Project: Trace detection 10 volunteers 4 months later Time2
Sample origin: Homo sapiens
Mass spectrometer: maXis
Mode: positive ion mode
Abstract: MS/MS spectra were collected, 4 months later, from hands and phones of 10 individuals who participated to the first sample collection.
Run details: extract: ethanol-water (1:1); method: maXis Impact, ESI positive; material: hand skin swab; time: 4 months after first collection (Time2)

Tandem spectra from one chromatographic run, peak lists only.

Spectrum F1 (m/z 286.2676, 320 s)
top [>60%]: 268.264. high [25-60%]: 269.268. mid [5-25%]: 238.247 / 286.269 / 250.255 / 197.188 / 101.065 / 240.242 / 95.083 / 109.099 / 245.089 / 149.129 / 85.070 / 111.086 / 141.065 / 128.928 / 245.065 / 270.265 / 106.059 / 106.088 / 161.130 / 88.091 / 139.039 / 142.093 / 138.126 / 266.196 / 270.981. low [<5%]: 257.150.

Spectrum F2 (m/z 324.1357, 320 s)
top [>60%]: 183.173 / 155.028 / 176.086. high [25-60%]: 157.103 / 127.072 / 136.918 / 271.211 / 277.139 / 133.065 / 97.097 / 115.056 / 251.084 / 305.196 / 187.073 / 322.285 / 95.056 / 123.124 / 95.088 / 259.171 / 247.170 / 278.126 / 283.195 / 112.084 / 298.275 / 184.093 / 231.149 / 292.151 / 129.088.

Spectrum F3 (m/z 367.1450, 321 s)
top [>60%]: 367.150. high [25-60%]: 166.976 / 365.198 / 365.226 / 351.230. mid [5-25%]: 365.219 / 169.194 / 123.124 / 249.107 / 156.931 / 154.928 / 149.088 / 173.138 / 225.170 / 304.262 / 184.988 / 332.229 / 197.121 / 183.171 / 123.077 / 217.833 / 219.101 / 253.132 / 308.862 / 349.178 / 365.156 / 145.079 / 99.116.

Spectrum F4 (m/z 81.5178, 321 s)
top [>60%]: 79.018. high [25-60%]: 79.037.

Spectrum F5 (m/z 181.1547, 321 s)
top [>60%]: 181.158. high [25-60%]: 109.101. mid [5-25%]: 121.100 / 137.129 / 111.082 / 124.124 / 159.092 / 107.082 / 135.115 / 105.045 / 169.095 / 93.066 / 163.138 / 123.115 / 168.924 / 94.876 / 176.081 / 163.157 / 116.966 / 178.054 / 113.959 / 168.953 / 135.919.

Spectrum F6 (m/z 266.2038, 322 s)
top [>60%]: 195.181 / 236.083 / 245.097 / 107.087 / 223.111 / 178.054 / 183.082 / 245.140 / 254.098 / 161.132 / 227.205 / 233.162 / 247.098 / 216.106 / 251.213. high [25-60%]: 238.167 / 238.262 / 236.759 / 239.188 / 125.097 / 250.076.

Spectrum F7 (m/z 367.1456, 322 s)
top [>60%]: 367.148 / 365.226 / 166.973. high [25-60%]: 365.195 / 311.118 / 365.317 / 142.936 / 305.234 / 359.140 / 243.212 / 167.975 / 210.889 / 365.139 / 365.277 / 115.084 / 251.037 / 207.134 / 343.116. mid [5-25%]: 325.128 / 235.172 / 122.070 / 148.095 / 174.098 / 106.043 / 193.123 / 321.085 / 146.106 / 211.060.

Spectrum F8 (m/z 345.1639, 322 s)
top [>60%]: 163.004. high [25-60%]: 345.161 / 240.232 / 237.228 / 226.212. mid [5-25%]: 343.182 / 279.134 / 229.159 / 326.288 / 329.272 / 323.147 / 325.196 / 181.014 / 228.130 / 125.099 / 154.935 / 266.229 / 203.132 / 254.244 / 260.846 / 138.917 / 227.199 / 134.106 / 237.274 / 144.994 / 242.902 / 136.920 / 223.167.

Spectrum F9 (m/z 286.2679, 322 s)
top [>60%]: 268.260. high [25-60%]: 194.070 / 187.989 / 172.090 / 106.090 / 262.295 / 207.211 / 90.947 / 98.094 / 251.254 / 218.121 / 238.256 / 119.089 / 169.095 / 223.223 / 267.194 / 141.091 / 135.092 / 139.154 / 269.267 / 240.245 / 269.208 / 284.144. mid [5-25%]: 217.081 / 263.140 / 88.061 / 93.064.

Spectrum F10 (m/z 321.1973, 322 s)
top [>60%]: 183.172. high [25-60%]: 109.102 / 259.161 / 295.165 / 169.100 / 279.949 / 199.110 / 176.084 / 155.032 / 319.671 / 211.106 / 207.108 / 281.109 / 107.043 / 165.166 / 319.340 / 133.067 / 319.152 / 241.152 / 189.046 / 149.090 / 189.087 / 221.147 / 282.098 / 319.184 / 266.112. mid [5-25%]: 206.113 / 212.064.

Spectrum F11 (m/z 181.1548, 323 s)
top [>60%]: 181.158. high [25-60%]: 163.149. mid [5-25%]: 112.086 / 151.114 / 106.063 / 139.106 / 121.099 / 156.144 / 141.959 / 140.116 / 134.937. low [<5%]: 170.173.

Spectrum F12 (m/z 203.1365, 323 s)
top [>60%]: 203.140. high [25-60%]: 160.095 / 158.082 / 162.005 / 148.973. mid [5-25%]: 181.017 / 181.215.

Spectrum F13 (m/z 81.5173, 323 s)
top [>60%]: 79.016.

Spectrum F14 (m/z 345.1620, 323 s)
top [>60%]: 240.233 / 163.003 / 345.163 / 341.127. high [25-60%]: 294.171 / 136.919 / 241.240 / 255.226 / 210.880 / 343.142 / 105.031 / 329.257 / 342.136 / 201.061 / 165.000 / 208.112 / 153.918 / 325.250 / 223.173 / 255.108 / 335.166 / 327.245 / 343.135 / 287.151. mid [5-25%]: 247.091 / 226.210 / 145.996 / 323.121.

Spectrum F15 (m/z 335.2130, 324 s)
top [>60%]: 251.213 / 129.983 / 333.271 / 333.190 / 299.169 / 121.102 / 219.103 / 245.065 / 149.102 / 304.154 / 172.971 / 277.212. high [25-60%]: 167.103 / 290.177 / 333.160 / 289.225. mid [5-25%]: 177.160 / 316.239 / 332.207.

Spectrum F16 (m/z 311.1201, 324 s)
top [>60%]: 268.262. mid [5-25%]: 142.940 / 99.078 / 155.081 / 188.081 / 206.124 / 224.078 / 151.112 / 194.126 / 193.115 / 282.155 / 183.063 / 107.082 / 269.176 / 93.070 / 133.097 / 213.141 / 267.126 / 86.096 / 291.192 / 141.041 / 250.129 / 275.201 / 207.097 / 309.124 / 295.237 / 309.201 / 171.125.

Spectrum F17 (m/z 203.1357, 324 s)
top [>60%]: 203.139. high [25-60%]: 171.110 / 131.081 / 175.142. mid [5-25%]: 151.972 / 145.000 / 177.108.

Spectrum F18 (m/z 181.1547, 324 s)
top [>60%]: 181.158. high [25-60%]: 125.090 / 109.098. mid [5-25%]: 137.129 / 179.070 / 122.058 / 149.071 / 123.044 / 163.148 / 170.088 / 169.100 / 93.068 / 144.942 / 111.080 / 123.106 / 135.113.

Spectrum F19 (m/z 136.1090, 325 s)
top [>60%]: 136.110. mid [5-25%]: 121.088.

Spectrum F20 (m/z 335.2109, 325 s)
top [>60%]: 296.179 / 328.698 / 136.073 / 135.113 / 301.228 / 241.135 / 169.103 / 297.173 / 255.102 / 266.203 / 156.983 / 220.015. high [25-60%]: 333.205 / 277.106 / 283.155 / 299.255 / 120.958 / 151.102 / 200.957 / 321.667 / 261.132 / 311.044 / 270.160 / 307.035 / 247.211 / 189.054 / 127.129. mid [5-25%]: 301.145.

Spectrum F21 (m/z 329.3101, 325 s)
top [>60%]: 268.263. high [25-60%]: 329.315. mid [5-25%]: 269.270 / 81.073. low [<5%]: 193.187 / 246.023 / 125.130 / 266.317 / 307.164 / 191.115 / 311.223 / 270.274 / 133.094 / 99.086 / 264.265 / 274.145 / 175.154 / 249.104 / 267.233 / 200.108 / 102.050 / 211.198 / 251.097 / 227.109 / 121.098.

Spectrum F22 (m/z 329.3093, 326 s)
top [>60%]: 268.263. mid [5-25%]: 269.265 / 289.158 / 270.270. low [<5%]: 267.784 / 145.096 / 192.952 / 295.696 / 171.081 / 288.316 / 131.084 / 237.219 / 157.118 / 212.160 / 135.079 / 142.936 / 327.192 / 269.196 / 298.162 / 313.225 / 305.151 / 171.102 / 199.021 / 319.206 / 251.110 / 293.237 / 211.207 / 235.081.

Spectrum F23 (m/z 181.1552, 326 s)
top [>60%]: 181.158 / 110.100. high [25-60%]: 109.104 / 81.069 / 122.037 / 135.114 / 123.115 / 111.076 / 125.101 / 84.955 / 139.964. mid [5-25%]: 138.184.

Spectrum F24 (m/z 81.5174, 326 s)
top [>60%]: 79.016 / 79.518. high [25-60%]: 77.511. mid [5-25%]: 79.562.

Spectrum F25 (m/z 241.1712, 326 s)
top [>60%]: 199.136 / 125.130 / 149.088 / 149.018 / 106.072 / 216.130 / 123.130 / 200.230 / 199.063 / 219.098. high [25-60%]: 229.072 / 155.109 / 195.206 / 171.034 / 177.084 / 204.872.

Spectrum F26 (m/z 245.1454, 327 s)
top [>60%]: 203.140 / 205.138 / 131.084 / 125.126 / 233.126. high [25-60%]: 98.064 / 227.097 / 227.199 / 155.146 / 214.040. mid [5-25%]: 121.098 / 129.945 / 212.264.

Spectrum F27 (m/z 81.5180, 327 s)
top [>60%]: 79.016. mid [5-25%]: 79.069 / 75.422 / 77.094.

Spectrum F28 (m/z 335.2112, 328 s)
top [>60%]: 335.216 / 253.212. high [25-60%]: 254.215 / 113.092 / 314.152 / 193.126 / 209.047 / 119.083 / 167.060 / 283.213. mid [5-25%]: 95.086 / 255.221 / 267.097 / 284.698 / 191.066 / 245.088 / 309.313 / 332.197 / 301.215 / 322.882 / 161.130 / 277.159 / 199.152 / 332.008 / 287.219 / 333.195 / 315.190 / 319.021.

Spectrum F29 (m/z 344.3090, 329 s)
top [>60%]: 308.293. high [25-60%]: 240.235 / 278.286 / 306.273 / 326.304. mid [5-25%]: 296.296 / 291.263 / 288.264 / 327.314 / 171.141 / 204.018 / 290.280 / 133.100 / 111.046 / 120.956 / 326.343 / 196.108 / 215.124 / 327.253 / 244.036 / 91.052 / 291.275 / 309.299 / 198.939 / 263.082 / 302.681 / 297.105 / 139.108.

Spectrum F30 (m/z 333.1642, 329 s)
top [>60%]: 253.215. mid [5-25%]: 254.215 / 331.202 / 276.160 / 149.057 / 125.017 / 144.079 / 205.126 / 315.119 / 308.288 / 313.177 / 314.155 / 191.102 / 253.250 / 273.148 / 319.149 / 255.220 / 270.268. low [<5%]: 87.046 / 268.256 / 287.192 / 275.168 / 331.305 / 181.127 / 315.208.
